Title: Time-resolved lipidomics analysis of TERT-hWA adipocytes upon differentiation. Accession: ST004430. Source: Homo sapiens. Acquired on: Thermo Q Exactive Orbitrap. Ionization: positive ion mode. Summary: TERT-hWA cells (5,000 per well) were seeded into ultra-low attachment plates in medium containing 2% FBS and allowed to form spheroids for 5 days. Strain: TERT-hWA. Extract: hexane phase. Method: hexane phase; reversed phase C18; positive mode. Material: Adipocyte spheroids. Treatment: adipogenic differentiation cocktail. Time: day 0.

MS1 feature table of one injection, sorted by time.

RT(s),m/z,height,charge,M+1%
774,276.217,4.6e4,-,-
774,431.238,3.7e4,-,-
774,265.142,3.7e4,-,-
776,283.116,4.1e4,-,-
776,277.142,3.3e4,-,-
779,533.458,2.1e5,1,35
779,488.504,8.4e4,-,-
779,322.223,4.2e4,-,-
782,775.530,2.1e5,1,58
782,944.739,1.1e5,-,-
782,462.147,6.9e4,-,-
782,265.180,5.1e4,-,-
782,281.165,4.9e4,-,-
782,276.181,4.3e4,-,-
785,964.786,9.7e4,-,-
785,264.929,9.3e4,-,-
785,332.916,8.8e4,-,-
785,723.514,7.4e4,-,-
785,763.553,6.8e4,-,-
785,448.350,6.5e4,-,-
785,376.233,5.3e4,-,-
785,259.152,5.0e4,-,-
785,352.248,4.6e4,-,-
785,278.132,4.4e4,-,-
785,288.922,4.1e4,-,-
787,1083.930,1.8e5,1,58
787,938.781,1.4e5,-,-
787,618.545,1.3e5,-,-
787,1099.902,1.2e5,1,88
787,393.289,1.1e5,-,-
787,540.480,9.9e4,-,-
787,456.230,8.0e4,-,-
787,536.804,7.2e4,-,-
787,272.222,7.1e4,-,-
787,402.825,6.3e4,-,-
787,672.777,6.2e4,-,-
787,538.165,6.1e4,-,-
787,954.758,6.0e4,-,-
787,495.834,5.8e4,-,-
787,359.254,5.3e4,-,-
787,408.311,5.2e4,-,-
787,350.218,4.9e4,-,-
787,389.346,4.6e4,-,-
787,415.186,4.6e4,-,-
787,311.184,4.3e4,-,-
790,548.423,2.3e5,-,-
790,781.517,2.2e5,1,62
790,623.503,1.9e5,1,45
790,776.561,1.9e5,-,-
790,604.565,1.7e5,-,-
790,694.833,1.1e5,-,-
790,641.839,1.0e5,-,-
790,562.818,8.9e4,-,-
790,470.813,7.5e4,-,-
790,468.891,6.8e4,-,-
790,787.842,6.5e4,-,-
790,417.378,5.8e4,-,-
790,635.880,5.7e4,-,-
790,538.801,5.5e4,-,-
790,253.216,5.0e4,-,-
793,786.253,1.6e5,1,52
793,494.830,9.3e4,-,-
793,309.284,5.2e4,-,-
793,421.888,5.0e4,-,-
793,476.906,4.8e4,-,-
793,328.321,4.6e4,-,-
793,315.150,4.5e4,-,-
793,320.244,4.3e4,-,-
795,454.294,9.6e4,-,-
795,820.779,7.4e4,-,-
795,318.228,5.4e4,-,-
795,261.131,5.1e4,-,-
795,379.253,4.7e4,-,-
795,338.269,4.5e4,-,-
798,943.737,1.4e5,-,-
798,727.469,1.0e5,-,-
798,722.516,8.1e4,-,-
798,400.233,6.1e4,-,-
798,630.806,5.0e4,-,-
798,427.847,4.9e4,-,-
798,330.170,4.5e4,-,-
798,257.100,4.4e4,-,-
801,594.510,2.1e5,1,38
801,622.542,9.4e4,-,-
801,702.413,5.3e4,-,-
801,300.181,5.2e4,-,-
801,830.809,5.2e4,-,-
803,600.468,2.0e5,1,26
803,489.877,4.9e4,-,-
806,717.449,2.3e5,1,51
806,739.434,1.6e5,-,-
806,716.468,1.3e5,-,-
806,755.408,1.0e5,-,-
806,698.792,4.7e4,-,-
806,776.806,3.9e4,-,-
809,738.547,2.2e5,1,50
809,743.502,2.1e5,1,49
809,766.579,1.5e5,1,41
809,652.673,1.5e5,1,51
809,638.657,1.3e5,1,44
809,759.476,1.1e5,-,-
809,659.501,9.8e4,-,-
809,596.610,8.2e4,-,-
809,268.155,6.2e4,-,-
809,708.820,5.7e4,-,-
809,252.217,5.4e4,-,-
812,624.642,6.9e4,-,-
814,662.573,1.8e5,1,49
814,767.619,5.6e4,-,-
817,818.190,2.2e5,1,77
817,612.557,2.2e5,1,42
817,633.486,7.4e4,-,-
817,352.234,5.1e4,-,-
817,674.776,3.3e4,-,-
820,783.533,7.9e4,1,70
820,334.223,6.6e4,-,-
822,583.450,1.0e5,-,-
822,778.578,8.3e4,-,-
822,420.260,4.1e4,-,-
822,326.254,3.9e4,-,-
825,591.497,2.3e5,1,44
825,586.542,7.4e4,-,-
825,625.851,4.1e4,-,-
825,284.186,3.5e4,-,-
828,1058.277,7.0e4,-,-
828,350.218,4.4e4,-,-
828,335.175,4.4e4,-,-
828,274.171,4.1e4,-,-
828,319.285,3.6e4,-,-
828,352.984,3.5e4,-,-
831,726.287,2.1e5,1,60
831,327.382,4.2e4,-,-
831,258.207,4.0e4,-,-
833,316.212,4.9e4,-,-
833,304.212,4.9e4,-,-
833,332.999,4.3e4,-,-
836,575.317,1.1e5,-,-
836,277.142,3.7e4,-,-
838,582.863,4.1e4,-,-
841,668.596,1.0e5,1,49
841,646.615,7.1e4,-,-
844,797.628,2.0e5,1,55
844,334.332,7.5e4,-,-
844,276.217,4.1e4,-,-
847,792.672,1.8e5,1,54
847,539.386,1.6e5,-,-
847,804.594,1.4e5,1,61
847,481.285,9.7e4,-,-
847,781.518,7.4e4,-,-
847,813.602,5.8e4,-,-
847,672.778,3.9e4,-,-
847,383.169,3.6e4,-,-
847,672.527,3.6e4,-,-
849,536.879,3.7e4,-,-
849,330.264,3.3e4,-,-
852,316.175,4.1e4,-,-
855,771.612,6.2e4,-,-
855,297.131,4.7e4,-,-
855,373.140,4.1e4,-,-
857,325.221,1.4e5,-,-
857,792.558,7.4e4,-,-
857,278.269,5.2e4,-,-
857,322.223,4.9e4,-,-
857,674.776,3.4e4,-,-
860,783.533,1.4e5,-,-
860,513.372,4.4e4,-,-
863,616.565,1.1e5,-,-
863,594.582,7.7e4,-,-
863,642.582,7.4e4,-,-
863,448.292,5.8e4,-,-
863,470.246,4.3e4,-,-
863,480.159,4.3e4,-,-
863,384.348,4.2e4,-,-
865,590.398,7.2e4,-,-
865,399.179,6.5e4,-,-
865,541.451,5.2e4,-,-
865,448.351,4.7e4,-,-
865,420.260,4.7e4,-,-
865,455.314,4.4e4,-,-
865,888.767,4.2e4,-,-
868,317.115,1.9e5,-,-
868,276.217,5.1e4,-,-
868,306.192,4.6e4,-,-
868,427.246,4.1e4,-,-
868,687.441,3.8e4,-,-
868,631.810,3.5e4,-,-
871,544.474,2.2e5,1,37
871,572.505,9.5e4,-,-
871,393.288,6.1e4,-,-
871,682.489,3.9e4,-,-
876,272.259,4.8e4,-,-
879,784.645,8.6e4,-,-
879,332.006,4.6e4,-,-
879,366.264,4.3e4,-,-
881,896.620,1.6e5,1,71
881,851.562,1.6e5,1,61
881,889.518,1.0e5,-,-
881,273.139,4.7e4,-,-
884,830.809,4.7e4,-,-
884,260.194,4.5e4,-,-
887,792.594,1.6e5,1,63
887,798.628,6.9e4,-,-
887,327.382,4.4e4,-,-
887,297.169,4.3e4,-,-
887,420.969,3.8e4,-,-
889,300.217,6.7e4,-,-
895,350.218,5.3e4,-,-
895,326.254,4.0e4,-,-
897,672.778,4.7e4,-,-
897,563.822,4.1e4,-,-
897,702.537,4.1e4,-,-
897,375.215,3.4e4,-,-
900,800.306,8.5e4,-,-
900,318.228,5.2e4,-,-
900,299.258,4.5e4,-,-
900,276.181,4.3e4,-,-
900,253.216,4.1e4,-,-
903,645.544,2.0e5,1,44
903,640.589,1.2e5,-,-
903,694.720,1.0e5,-,-
903,399.250,4.9e4,-,-
903,495.835,4.9e4,-,-
903,348.202,3.7e4,-,-
905,431.239,5.2e4,-,-
905,557.446,4.9e4,-,-
905,305.245,4.3e4,-,-
905,488.956,4.1e4,-,-
908,269.075,5.4e4,-,-
910,614.573,7.6e4,-,-
910,286.202,4.5e4,-,-
913,619.528,1.9e5,1,42
913,293.136,4.1e4,-,-
916,489.395,8.0e4,-,-
916,258.207,3.8e4,-,-
916,328.321,3.7e4,-,-
918,849.547,1.5e5,1,66
918,367.227,1.5e5,-,-
918,950.667,9.0e4,-,-
918,928.594,5.5e4,-,-
921,257.100,4.5e4,-,-
924,572.505,2.3e5,1,45
924,593.434,1.3e5,1,42
924,600.536,8.7e4,-,-
924,529.463,5.5e4,-,-
924,300.181,4.8e4,-,-
926,606.788,4.4e4,-,-
929,397.184,4.2e4,-,-
932,286.238,5.2e4,-,-
932,799.644,3.7e4,-,-
934,783.534,2.2e5,1,53
934,799.507,1.4e5,1,52
934,806.610,6.3e4,-,-
934,309.284,4.7e4,-,-
937,355.282,4.5e4,-,-
937,427.246,4.4e4,-,-
937,495.835,4.1e4,-,-
940,513.372,4.1e4,-,-
940,285.243,4.0e4,-,-
940,255.121,3.6e4,-,-
942,628.375,8.4e4,-,-
942,626.213,5.4e4,-,-
942,604.603,4.7e4,-,-
942,293.210,4.2e4,-,-
945,563.822,4.4e4,-,-
945,383.169,4.3e4,-,-
945,693.837,4.2e4,-,-
948,489.395,1.5e5,-,-
948,490.402,1.2e5,-,-
948,506.421,6.3e4,-,-
948,476.906,4.2e4,-,-
948,845.801,4.2e4,-,-
950,462.147,5.9e4,-,-
950,488.956,4.7e4,-,-
950,399.200,3.5e4,-,-
953,826.657,2.0e5,1,56
953,819.555,1.4e5,-,-
953,305.252,4.3e4,-,-
953,672.526,3.9e4,-,-
956,393.288,6.2e4,-,-
956,330.170,4.7e4,-,-
956,635.880,4.7e4,-,-
958,481.332,1.8e5,-,-
958,789.580,1.5e5,1,55
958,768.651,1.1e5,-,-
958,852.744,8.2e4,-,-
958,782.666,6.0e4,-,-
958,431.238,4.7e4,-,-
958,352.234,4.3e4,-,-
958,421.889,4.1e4,-,-
961,283.190,4.5e4,-,-
961,283.176,4.3e4,-,-
964,806.610,1.4e5,1,54
964,377.327,5.0e4,-,-
964,326.254,4.0e4,-,-
966,338.269,5.0e4,-,-
966,316.176,4.6e4,-,-
972,322.296,3.8e4,-,-
972,368.293,3.4e4,-,-
974,427.246,5.2e4,-,-
974,439.872,4.2e4,-,-
977,834.641,1.7e5,1,62
977,839.596,1.1e5,-,-
977,855.570,1.0e5,-,-
977,495.835,4.8e4,-,-
977,375.214,4.7e4,-,-
977,278.132,4.0e4,-,-
977,536.879,3.9e4,-,-
977,277.178,3.6e4,-,-
980,658.612,1.6e5,1,39
980,636.630,1.1e5,-,-
980,318.228,5.2e4,-,-
980,304.212,4.6e4,-,-
980,494.831,4.5e4,-,-
980,448.292,4.3e4,-,-
980,295.943,3.7e4,-,-
980,601.473,3.4e4,-,-
982,352.984,4.7e4,-,-
982,1032.774,4.2e4,-,-
985,884.620,1.0e5,-,-
985,889.575,9.1e4,-,-
985,688.522,4.0e4,-,-
988,685.518,1.8e5,1,41
988,692.620,1.3e5,1,61
988,943.586,8.9e4,-,-
988,545.458,7.6e4,-,-
988,674.776,4.5e4,-,-
990,409.272,6.0e4,-,-
990,335.175,5.6e4,-,-
990,384.348,3.9e4,-,-
990,563.823,3.7e4,-,-
993,647.560,1.4e5,-,-
993,300.181,4.4e4,-,-
993,310.201,3.7e4,-,-
993,279.180,3.6e4,-,-
996,635.880,4.3e4,-,-
998,297.169,4.8e4,-,-
998,538.165,4.4e4,-,-
998,305.246,4.3e4,-,-
998,320.244,4.2e4,-,-
1001,784.646,7.3e4,-,-
1001,255.121,4.8e4,-,-
1001,353.158,4.2e4,-,-
1001,631.810,3.8e4,-,-
1004,273.139,4.5e4,-,-
1009,1032.774,5.3e4,-,-
1009,276.181,5.2e4,-,-
1009,322.223,4.4e4,-,-
1009,305.252,4.2e4,-,-
1009,420.260,4.1e4,-,-
1012,513.372,4.5e4,-,-
1012,397.184,4.4e4,-,-
1012,322.296,4.2e4,-,-
1012,289.142,3.8e4,-,-
1012,326.254,3.4e4,-,-
1014,286.202,5.0e4,-,-
1014,439.873,4.0e4,-,-
1017,921.313,1.8e5,1,82
1017,920.313,1.6e5,-,-
1017,632.634,1.0e5,-,-
1017,688.601,9.3e4,-,-
1017,394.302,8.9e4,-,-
1017,391.108,8.4e4,-,-
1017,343.173,6.0e4,-,-
1020,732.618,1.5e5,-,-
1020,297.131,5.3e4,-,-
1020,448.351,4.7e4,-,-
1020,309.284,4.7e4,-,-
1020,672.778,3.9e4,-,-
1025,455.314,4.6e4,-,-
1028,721.578,9.4e4,-,-
1028,304.212,4.7e4,-,-
1028,613.184,4.4e4,-,-
1028,285.243,4.4e4,-,-
1028,845.801,4.3e4,-,-
1030,750.640,1.6e5,1,43
1030,699.597,9.0e4,-,-
1030,327.382,5.9e4,-,-
1030,888.767,4.6e4,-,-
1033,996.749,1.9e5,1,85
1033,983.733,1.9e5,-,-
1033,1042.751,1.6e5,1,71
1033,909.639,1.2e5,-,-
1033,968.715,1.2e5,1,88
1033,1030.714,7.8e4,-,-
1033,946.585,7.4e4,-,-
1033,967.694,5.8e4,-,-
1033,326.254,5.2e4,-,-
1033,272.942,4.9e4,-,-
1036,429.319,6.4e4,-,-
1036,295.943,4.4e4,-,-
1038,257.100,5.7e4,-,-
1038,381.341,4.5e4,-,-
1041,735.630,2.2e5,1,53
1041,924.652,1.4e5,1,64
1041,322.223,4.4e4,-,-
1044,929.607,1.7e5,1,80
1044,945.581,7.0e4,-,-
1044,409.272,5.0e4,-,-
1044,379.253,4.7e4,-,-
1046,1013.699,6.6e4,-,-
